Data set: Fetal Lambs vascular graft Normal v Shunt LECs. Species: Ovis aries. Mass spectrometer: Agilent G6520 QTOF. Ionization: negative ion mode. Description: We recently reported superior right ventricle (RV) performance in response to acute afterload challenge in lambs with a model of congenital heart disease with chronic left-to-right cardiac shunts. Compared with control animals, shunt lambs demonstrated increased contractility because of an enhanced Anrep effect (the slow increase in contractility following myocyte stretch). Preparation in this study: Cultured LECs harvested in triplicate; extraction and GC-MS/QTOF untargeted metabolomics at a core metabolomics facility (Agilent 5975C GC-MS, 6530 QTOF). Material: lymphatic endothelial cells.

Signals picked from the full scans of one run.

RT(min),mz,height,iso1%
8.42,732.540,2.5e3,-
8.42,675.519,2.1e3,-
8.42,707.485,2.0e3,-
8.43,908.363,4.0e3,-
8.43,858.369,2.0e3,-
8.43,1024.412,1.8e3,-
8.43,147.066,1.5e3,-
8.45,160.842,4.4e3,-
8.45,419.823,1.5e3,-
8.47,1112.268,2.2e3,-
8.47,1054.304,2.1e3,-
8.47,1055.284,2.1e3,-
8.48,971.296,4.4e3,-
8.48,186.038,3.9e3,-
8.48,1085.244,3.3e3,-
8.48,790.582,2.4e3,-
8.48,201.034,2.1e3,-
8.48,995.353,2.0e3,-
8.48,1173.188,1.9e3,96
8.48,382.808,1.8e3,-
8.48,878.442,1.7e3,-
8.50,851.395,2.8e3,-
8.50,1176.183,1.8e3,-
8.50,1141.253,1.7e3,-
8.50,152.948,1.5e3,-
8.52,730.632,3.4e3,-
8.52,539.138,3.1e3,-
8.52,788.592,2.9e3,-
8.52,556.760,2.6e3,-
8.52,1034.990,2.0e3,-
8.52,784.593,1.9e3,-
8.53,939.332,2.5e3,-
8.53,262.975,2.3e3,-
8.53,964.425,2.2e3,-
8.53,1053.318,2.1e3,-
8.53,498.802,2.1e3,-
8.53,673.596,1.6e3,-
8.53,681.501,1.6e3,-
8.53,960.474,1.6e3,-
8.55,883.364,4.8e3,-
8.55,436.852,4.4e3,-
8.55,786.596,3.3e3,-
8.55,1142.250,2.7e3,-
8.55,1083.286,2.7e3,-
8.55,672.663,2.4e3,-
8.55,1024.284,2.4e3,-
8.55,1119.202,2.2e3,-
8.55,907.422,2.0e3,-
8.55,994.364,1.8e3,-
8.55,1076.393,1.6e3,-
8.55,731.556,1.6e3,-
8.57,674.521,4.8e3,-
8.57,494.810,4.8e3,-
8.57,791.465,3.5e3,-
8.57,670.682,3.2e3,-
8.57,438.848,3.1e3,-
8.57,908.414,2.9e3,-
8.57,492.814,2.6e3,-
8.57,846.550,2.3e3,-
8.57,380.814,2.3e3,-
8.57,827.400,2.2e3,-
8.57,820.475,2.2e3,-
8.57,324.847,2.1e3,-
8.57,938.346,1.8e3,-
8.57,1061.228,1.6e3,-
8.58,793.439,5.2e3,-
8.58,254.900,2.6e3,-
8.58,732.625,2.6e3,-
8.58,1081.315,1.6e3,-
8.60,199.805,4.8e3,-
8.60,162.839,3.9e3,-
8.60,125.873,3.1e3,-
8.60,967.330,3.0e3,-
8.60,322.856,2.8e3,-
8.60,260.979,2.7e3,-
8.60,550.772,2.4e3,-
8.60,127.870,2.4e3,-
8.60,376.899,2.3e3,-
8.60,1199.208,1.8e3,-
8.60,568.579,1.7e3,-
8.65,1145.892,5.2e3,67
8.65,795.233,5.0e3,-
8.65,853.170,4.9e3,-
8.65,906.276,4.8e3,-
8.65,647.372,4.2e3,-
8.65,1000.029,3.7e3,92
8.65,624.387,3.6e3,-
8.65,791.274,3.6e3,-
8.65,732.361,3.4e3,-
8.65,941.087,2.9e3,-
8.65,318.862,2.7e3,-
8.65,1059.969,2.2e3,72
8.65,802.212,2.2e3,-
8.65,1149.876,2.0e3,-
8.65,702.398,1.8e3,-
8.65,617.399,1.8e3,-
8.65,1172.905,1.8e3,-
8.65,703.399,1.7e3,-
8.65,1119.908,1.6e3,-
8.67,1029.993,5.8e3,40
8.67,914.107,4.9e3,41
8.67,902.293,4.8e3,-
8.67,793.246,4.8e3,-
8.67,766.254,4.0e3,-
8.67,822.216,3.8e3,-
8.67,797.225,3.4e3,-
8.67,1078.118,3.0e3,-
8.67,962.229,2.3e3,-
8.68,436.745,5.1e3,-
8.68,508.498,3.3e3,-
8.68,1057.974,2.9e3,-
8.68,1056.001,2.7e3,102
8.68,1022.157,2.4e3,-
8.68,844.349,2.2e3,-
8.68,200.992,1.8e3,-
8.68,944.076,1.6e3,-
8.68,568.439,1.6e3,-
8.68,1025.060,1.5e3,-
8.68,877.236,1.5e3,-
8.70,566.442,5.9e3,-
8.70,494.689,5.5e3,-
8.70,204.969,4.8e3,-
8.70,496.685,4.4e3,-
8.70,881.157,4.3e3,-
8.70,1140.044,4.0e3,-
8.70,999.036,3.8e3,-
8.70,1136.066,3.6e3,-
8.70,826.194,3.5e3,-
8.70,767.254,3.2e3,-
8.70,619.396,2.9e3,-
8.70,1027.016,2.7e3,-
8.70,900.298,2.7e3,-
8.70,668.520,2.7e3,-
8.70,942.083,2.6e3,-
8.70,1055.024,2.5e3,-
8.70,787.279,2.4e3,-
8.70,1134.064,2.3e3,-
8.70,886.135,2.1e3,-
8.70,262.913,2.0e3,-
8.70,1198.910,2.0e3,-
8.70,1148.878,1.9e3,-
8.70,849.245,1.8e3,-
8.70,1170.928,1.8e3,-
8.70,960.237,1.8e3,-
8.70,359.782,1.7e3,-
8.70,965.144,1.6e3,-
8.70,1118.914,1.6e3,-
8.70,993.122,1.5e3,-
8.72,800.215,5.8e3,-
8.72,882.145,4.9e3,-
8.72,1143.905,4.8e3,-
8.72,730.450,4.2e3,-
8.72,765.256,3.9e3,-
8.72,677.341,3.8e3,-
8.72,1080.108,3.8e3,-
8.72,1084.006,3.6e3,-
8.72,1089.935,3.4e3,-
8.72,786.406,3.3e3,-
8.72,650.366,3.2e3,-
8.72,789.279,3.1e3,-
8.72,846.342,2.6e3,-
8.72,820.277,2.5e3,-
8.72,858.160,2.5e3,-
8.72,1024.153,1.9e3,-
8.72,1053.059,1.9e3,-
8.72,769.250,1.7e3,-
8.72,558.616,1.6e3,-
8.72,380.793,1.5e3,-
8.77,938.368,1.7e3,-
8.78,151.055,5.4e3,-
8.78,881.375,4.0e3,-
8.78,254.900,2.4e3,-
8.78,733.536,2.0e3,-
8.78,311.169,1.8e3,-
8.80,1172.209,2.0e3,-
8.80,1110.286,1.6e3,-
8.80,256.896,1.5e3,-
8.82,851.405,2.5e3,-
8.82,707.487,2.0e3,-
8.82,1174.185,1.7e3,-
8.82,201.112,1.5e3,-
8.83,966.325,3.8e3,-
8.83,937.392,1.6e3,-
8.85,880.387,2.7e3,-
8.85,964.433,2.4e3,-
8.85,1173.201,2.0e3,-
8.85,147.065,1.9e3,-
8.85,704.566,1.8e3,-
8.85,252.902,1.8e3,-
8.85,157.123,1.7e3,-
8.85,731.566,1.6e3,-
8.88,291.200,1.9e3,-
8.88,1176.177,1.8e3,-
8.88,886.358,1.6e3,-
8.88,388.830,1.5e3,-
8.90,908.442,3.5e3,-
8.90,848.505,2.4e3,-
8.90,324.850,2.0e3,-
8.90,305.219,1.9e3,-
8.92,823.411,4.1e3,-
